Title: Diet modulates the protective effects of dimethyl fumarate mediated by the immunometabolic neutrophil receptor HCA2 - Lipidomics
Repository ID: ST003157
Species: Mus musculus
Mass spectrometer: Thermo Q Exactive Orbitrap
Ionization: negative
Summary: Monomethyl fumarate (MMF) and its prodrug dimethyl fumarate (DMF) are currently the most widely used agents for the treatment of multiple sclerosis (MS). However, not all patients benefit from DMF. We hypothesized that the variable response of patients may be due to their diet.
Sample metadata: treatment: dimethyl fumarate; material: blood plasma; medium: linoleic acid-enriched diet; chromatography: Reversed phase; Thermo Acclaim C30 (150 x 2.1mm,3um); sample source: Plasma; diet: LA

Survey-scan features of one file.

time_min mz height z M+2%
5.20 339.200 4.7e4 - -
5.20 1523.818 4.2e4 - -
5.23 951.577 1.0e6 1 45
5.23 978.596 4.2e5 1 -
5.23 709.515 2.9e5 1 -
5.23 617.467 2.7e5 1 -
5.23 649.494 1.8e5 1 -
5.23 1005.632 1.2e5 1 -
5.23 1029.594 5.6e4 - -
5.23 427.322 5.4e4 - -
5.23 378.242 5.1e4 - -
5.23 471.346 4.0e4 - -
5.23 473.362 3.4e4 - -
5.26 508.357 8.4e5 1 5
5.26 1311.674 2.1e5 - -
5.26 576.345 1.4e5 1 -
5.26 868.565 1.0e5 - -
5.26 1317.738 8.9e4 - -
5.26 822.560 8.3e4 1 -
5.26 1313.680 5.8e4 - -
5.26 712.320 5.7e4 - -
5.26 540.332 5.2e4 - -
5.26 632.476 5.2e4 - -
5.26 670.902 4.5e4 - -
5.26 745.475 4.3e4 - -
5.30 722.506 1.0e6 1 11
5.30 467.321 9.1e5 1 4
5.30 534.373 2.0e5 1 -
5.30 566.364 1.2e5 - -
5.30 720.520 9.2e4 1 -
5.30 1216.691 8.6e4 - -
5.30 535.308 7.9e4 - -
5.30 871.476 7.2e4 - -
5.30 576.431 6.0e4 - -
5.30 858.481 6.0e4 1 -
5.30 644.332 4.6e4 - -
5.30 440.081 4.1e4 - -
5.30 496.950 4.1e4 - -
5.30 632.926 4.0e4 - -
5.32 479.321 5.8e5 1 -
5.32 712.479 2.3e5 - -
5.32 790.494 1.7e5 1 -
5.32 739.498 1.1e5 - -
5.32 766.534 8.6e4 1 -
5.32 714.477 7.7e4 1 -
5.32 547.958 6.4e4 - -
5.32 610.411 6.2e4 1 -
5.32 547.308 5.6e4 - -
5.32 620.458 5.3e4 - -
5.32 1574.806 4.6e4 - -
5.32 636.426 4.1e4 - -
5.32 926.470 3.9e4 - -
5.32 576.404 3.7e4 - -
5.36 1506.819 1.9e5 1 41
5.36 707.500 1.6e5 1 -
5.36 608.431 1.3e5 1 -
5.36 1328.735 9.2e4 1 -
5.36 647.478 8.7e4 1 -
5.36 472.347 8.2e4 - -
5.36 451.380 7.4e4 - -
5.36 518.362 6.9e4 1 -
5.36 550.389 5.7e4 1 -
5.39 492.347 3.0e5 1 -
5.39 522.394 2.5e5 1 -
5.39 582.415 2.2e5 1 -
5.39 548.410 9.8e4 1 -
5.39 689.442 7.2e4 1 -
5.39 552.369 6.3e4 1 -
5.39 683.934 3.5e4 - -
5.41 509.331 2.6e5 1 -
5.41 1360.762 2.1e5 1 32
5.41 422.307 1.1e5 1 -
5.41 446.332 5.9e4 - -
5.41 1295.680 5.7e4 - -
5.41 1233.699 5.7e4 - -
5.41 1428.749 4.1e4 - -
5.45 897.493 7.2e4 1 -
5.45 1053.638 5.3e4 1 -
5.45 1007.632 4.9e4 1 -
5.48 501.396 5.2e4 - -
5.48 463.323 4.4e4 1 -
5.48 520.378 4.2e4 - -
5.48 829.490 4.0e4 1 -
5.50 494.363 2.6e5 1 -
5.50 480.310 5.1e4 - -
5.50 602.915 4.8e4 - -
5.53 660.508 4.3e5 1 8
5.53 706.514 3.2e5 1 10
5.53 696.485 1.1e5 1 58
5.53 774.501 6.5e4 - -
5.53 788.548 5.7e4 1 -
5.53 750.539 5.4e4 1 -
5.55 427.322 1.0e5 1 -
5.55 588.899 9.0e4 - -
5.55 724.875 4.4e4 - -
5.55 602.448 4.0e4 - -
5.59 734.505 4.4e5 1 -
5.59 1231.717 2.2e5 - -
5.59 1345.710 1.5e5 1 -
5.59 650.442 8.9e4 - -
5.59 1413.700 7.7e4 1 -
5.59 656.887 6.4e4 - -
5.59 860.568 5.8e4 - -
5.62 1277.724 5.9e5 1 27
5.62 802.493 7.7e4 - -
5.62 590.421 6.3e4 - -
5.62 1233.723 5.7e4 - -
5.65 634.471 1.5e5 - -
5.68 673.394 8.2e5 1 -
5.68 827.479 7.0e5 1 -
5.68 493.336 6.5e5 - -
5.68 895.466 6.3e5 - -
5.68 510.372 2.2e5 - -
5.71 759.492 1.1e6 1 -
5.71 590.446 5.4e5 1 -
5.71 963.453 4.6e5 - -
5.71 553.448 2.8e5 - -
5.75 1383.021 1.2e6 1 -
5.75 821.496 1.1e6 1 -
5.75 1518.997 9.4e5 - -
5.75 848.534 6.9e5 1 -
5.75 1634.004 6.0e5 - -
5.75 453.395 5.6e5 - -
5.75 1451.009 5.5e5 - -
5.75 572.435 4.3e5 - -
5.75 1031.443 2.7e5 - -
5.75 293.176 2.4e5 - -
5.80 1008.470 1.1e6 1 -
5.80 1076.456 5.6e5 1 -
5.80 704.496 5.6e5 - -
5.80 794.478 4.7e5 - -
5.80 762.454 4.6e5 - -
5.80 325.184 2.2e5 - -
5.84 650.439 6.3e5 - -
5.84 590.419 6.1e5 - -
5.84 785.507 3.5e5 - -
5.84 1144.445 2.9e5 - -
5.90 780.546 3.3e5 - -
5.94 624.425 8.7e5 - -
5.94 564.404 7.2e5 - -
5.94 720.483 6.6e5 1 -
5.94 660.462 2.2e5 1 -
5.94 865.503 2.1e5 - -
5.94 692.413 1.0e5 - -
5.94 971.626 9.9e4 - -
5.94 626.431 8.5e4 - -
5.94 547.958 6.4e4 - -
5.94 922.459 6.3e4 - -
5.98 619.422 1.9e5 1 -
5.98 593.406 1.6e5 - -
5.98 1053.670 1.4e5 1 23
5.98 1139.672 8.4e4 - -
5.98 896.376 5.6e4 - -
5.98 964.364 5.1e4 - -
5.98 856.458 4.6e4 - -
5.98 924.447 4.3e4 - -
5.98 477.395 4.2e4 - -
6.01 770.499 3.7e5 1 -
6.01 1259.713 1.9e5 1 35
6.01 1099.676 1.0e5 1 -
6.01 1213.706 7.2e4 - -
6.01 665.441 6.2e4 1 -
6.01 860.567 4.2e4 1 -
6.01 342.000 4.1e4 - -
6.01 838.487 3.9e4 - -
6.01 1442.783 3.7e4 1 -
6.01 1327.698 3.5e4 1 -
6.05 1368.765 3.7e5 1 35
6.05 642.496 2.5e5 1 -
6.05 688.503 1.8e5 1 14
6.05 866.592 8.4e4 - -
6.05 678.473 6.6e4 1 28
6.05 1436.754 6.5e4 1 54
6.05 525.359 5.2e4 - -
6.05 606.385 5.0e4 - -
6.05 756.489 4.2e4 - -
6.05 732.528 3.7e4 - -
6.07 536.388 4.0e5 1 6
6.07 602.447 4.0e5 1 -
6.07 490.358 1.5e5 1 -
6.07 912.593 5.2e4 1 -
6.07 615.945 4.1e4 - -
6.07 672.364 3.4e4 - -
6.10 604.376 9.7e4 1 -
6.10 806.563 7.3e4 1 -
6.10 778.532 6.2e4 1 -
6.10 594.393 4.9e4 - -
6.10 573.438 3.4e4 - -
6.12 590.447 8.2e5 1 6
6.15 633.499 4.2e5 1 8
6.15 842.557 2.4e5 1 -
6.15 691.458 2.0e5 1 -
6.15 866.555 7.6e4 1 -
6.15 628.424 5.6e4 1 -
6.15 750.485 5.0e4 1 -
6.15 965.470 4.9e4 - -
6.15 1165.690 4.7e4 - -
6.15 910.544 3.6e4 - -
6.15 564.937 3.5e4 - -
6.18 780.547 1.0e6 1 14
6.18 693.520 5.5e5 1 11
6.18 686.478 3.7e5 1 7
6.18 848.535 1.4e5 1 -
6.18 814.488 1.4e5 1 13
6.18 882.475 1.2e5 1 -
6.18 761.508 7.3e4 - -
6.18 829.495 6.4e4 - -
6.18 984.510 5.3e4 - -
6.18 916.522 4.6e4 1 -
6.18 1154.424 4.3e4 1 -
6.18 790.526 4.3e4 1 -
6.18 1033.458 3.7e4 - -
6.21 841.501 1.6e5 1 18
6.21 1550.845 1.1e5 1 46
6.21 950.461 9.6e4 1 -
6.21 1018.449 8.9e4 1 -
6.21 660.507 8.6e4 1 -
6.21 1086.436 7.3e4 1 -
6.21 682.447 5.5e4 1 -
6.21 1052.498 4.4e4 - -
6.21 316.948 3.5e4 - -
6.24 705.519 8.6e5 1 10
6.24 753.457 4.4e5 1 15
6.24 899.506 1.6e5 1 9
6.24 677.525 1.1e5 1 -
6.24 909.484 7.8e4 1 -
6.24 977.472 6.9e4 1 -
6.24 869.576 4.4e4 - -
6.24 889.433 3.9e4 - -
6.24 957.420 3.7e4 - -
6.28 645.499 5.1e5 1 11
6.28 737.548 2.6e5 1 13
6.28 818.558 1.1e5 1 -
6.28 1344.765 9.8e4 1 -
6.28 820.571 8.5e4 1 -
6.28 1045.459 5.4e4 - -
6.28 774.510 5.0e4 - -
6.28 821.445 5.0e4 1 -
6.28 544.459 4.8e4 - -
6.28 740.438 4.3e4 1 -
6.28 805.531 4.2e4 - -
6.28 498.453 4.1e4 - -
6.28 1113.445 3.6e4 - -
6.28 1012.387 3.5e4 - -
6.31 586.452 1.7e5 1 -
6.31 896.597 1.3e5 1 -
6.31 850.592 1.2e5 1 -
6.31 1339.706 1.1e5 1 -
6.31 672.450 1.1e5 1 -
6.31 1243.718 1.0e5 1 33
6.31 949.523 9.6e4 1 -
6.31 743.537 8.1e4 1 -
6.31 808.426 5.5e4 - -
6.31 1737.928 5.5e4 - -
6.31 868.965 5.5e4 - -
6.31 683.515 4.0e4 - -
6.31 1311.704 3.9e4 - -
6.31 896.547 3.7e4 - -
6.31 964.584 3.7e4 - -
6.34 954.499 1.4e5 1 -
6.34 648.488 7.6e4 1 -
6.34 835.515 4.7e4 - -
6.34 776.500 4.6e4 - -
6.34 1496.883 3.6e4 1 66
6.36 740.510 6.2e5 1 40
6.36 779.473 5.4e5 1 -
6.36 818.525 5.3e5 1 -
6.36 767.528 2.9e5 1 -
6.36 794.564 2.6e5 1 11
6.36 886.512 2.0e5 1 -
6.36 479.411 1.3e5 - -
6.36 607.422 1.1e5 1 -
6.36 1022.486 8.4e4 1 -
6.36 847.460 7.8e4 - -
6.36 864.514 5.5e4 1 -
6.36 602.914 4.7e4 - -
6.36 915.447 4.7e4 1 -
6.36 1090.473 4.3e4 - -
6.36 998.716 4.0e4 - -
6.36 534.926 4.0e4 - -
6.40 1534.849 7.7e5 1 39
6.40 1119.715 3.0e5 1 30
6.40 1602.836 1.5e5 1 49
6.40 1670.825 9.4e4 1 45
6.40 764.553 8.5e4 1 -
6.40 658.446 8.0e4 - -
6.40 717.473 7.5e4 1 -
6.40 763.563 5.2e4 - -
6.40 901.548 5.1e4 - -
6.40 911.462 4.9e4 2 -
6.40 708.484 4.8e4 - -
6.40 452.923 4.6e4 - -
6.40 879.505 3.8e4 - -
6.43 1356.765 7.5e5 1 33
6.43 817.504 2.0e5 - -
6.43 1424.753 1.5e5 1 -
6.43 619.422 1.4e5 1 -
6.43 637.433 9.9e4 - -
6.43 903.464 8.8e4 2 -
6.43 1492.737 8.4e4 - -
6.43 871.506 5.9e4 1 -
6.43 1133.694 4.2e4 - -
6.43 663.448 4.1e4 1 -
6.43 939.493 3.9e4 - -
6.43 1051.424 3.6e4 - -
6.45 555.463 1.1e6 1 7
6.45 735.530 6.2e5 1 -
6.45 616.462 4.3e5 1 -
6.45 675.509 2.8e5 1 -
6.45 623.451 1.8e5 1 -
6.45 782.500 1.7e5 1 -
6.45 803.518 1.3e5 1 -
6.45 463.416 7.7e4 1 -
6.45 781.479 6.8e4 - -
6.45 846.530 6.3e4 - -
6.45 691.438 5.7e4 1 -
6.45 827.414 5.7e4 - -
6.45 835.558 5.0e4 - -
6.45 873.515 4.8e4 - -
6.45 759.426 4.8e4 1 -
6.45 692.326 4.4e4 - -
6.45 1101.439 4.2e4 - -
6.45 848.464 3.9e4 - -
6.48 829.488 8.9e5 1 14
6.48 925.523 3.8e5 1 16
6.48 854.499 2.9e5 - -
6.48 796.515 2.2e5 1 -
6.48 1323.710 1.6e5 1 -
6.48 897.477 1.1e5 1 -
6.48 947.504 7.4e4 1 -
6.48 1269.733 6.7e4 1 -
6.48 965.463 6.3e4 1 -
6.48 480.414 5.5e4 - -
6.48 749.547 5.5e4 - -
6.48 804.481 5.4e4 - -
6.48 674.377 5.4e4 - -
6.48 1033.451 5.3e4 - -
6.48 1007.480 3.8e4 - -
6.48 799.523 3.5e4 - -
6.52 1388.790 3.9e5 1 35
6.52 642.439 3.7e5 1 -
6.52 577.451 1.8e5 1 -
6.52 766.525 1.6e5 - -
6.52 538.403 1.6e5 1 -
6.52 778.415 1.5e5 1 -
6.52 1081.665 1.5e5 1 -
6.52 659.429 1.5e5 1 -
6.52 846.402 1.4e5 1 -
6.52 710.427 1.3e5 1 -
6.52 1035.660 1.1e5 1 -
6.52 1456.778 9.2e4 1 -
6.52 914.389 8.5e4 1 -
6.52 738.509 8.2e4 - -
6.52 982.377 6.7e4 1 -
6.52 891.682 5.4e4 1 -
6.52 1118.352 5.0e4 - -
6.52 944.470 4.6e4 - -
6.52 606.391 4.0e4 - -
6.52 1083.479 3.7e4 - -
6.56 731.535 6.6e4 1 -
6.56 632.410 5.7e4 - -
6.56 1050.364 5.3e4 - -
6.56 546.393 4.9e4 - -
6.56 1015.492 4.9e4 1 -
6.56 724.874 4.7e4 - -
6.56 907.535 4.4e4 1 -
6.56 876.483 4.3e4 - -
6.56 671.514 4.1e4 - -
6.56 734.499 3.6e4 - -
6.59 857.518 2.1e5 1 20
6.59 588.898 1.2e5 - -
6.59 665.441 9.8e4 - -
6.59 630.478 7.2e4 - -
6.59 636.462 7.0e4 1 -
6.59 632.925 4.2e4 - -
6.59 518.370 3.6e4 - -
6.59 311.202 3.5e4 - -
6.59 362.167 3.4e4 - -
6.59 881.517 3.4e4 - -
6.61 688.538 9.1e5 1 11
6.61 734.544 6.1e5 1 10
6.61 805.489 5.8e5 1 14
6.61 724.515 2.2e5 1 36
6.61 638.441 2.0e5 1 17
6.61 636.274 2.0e5 - -
6.61 646.303 1.6e5 - -
6.61 578.420 1.6e5 1 -
6.61 872.546 1.4e5 1 -
6.61 802.531 1.1e5 1 -
6.61 873.477 8.3e4 1 -
6.61 847.534 3.9e4 - -
6.61 941.464 3.9e4 - -
6.61 706.430 3.7e4 - -
6.66 761.546 4.6e5 1 -
6.66 701.525 1.4e5 1 -
6.66 474.362 1.4e5 1 -
6.66 793.504 1.3e5 1 16
6.66 867.520 1.3e5 1 -
6.66 905.521 1.0e5 1 -
6.66 1470.811 9.6e4 1 -
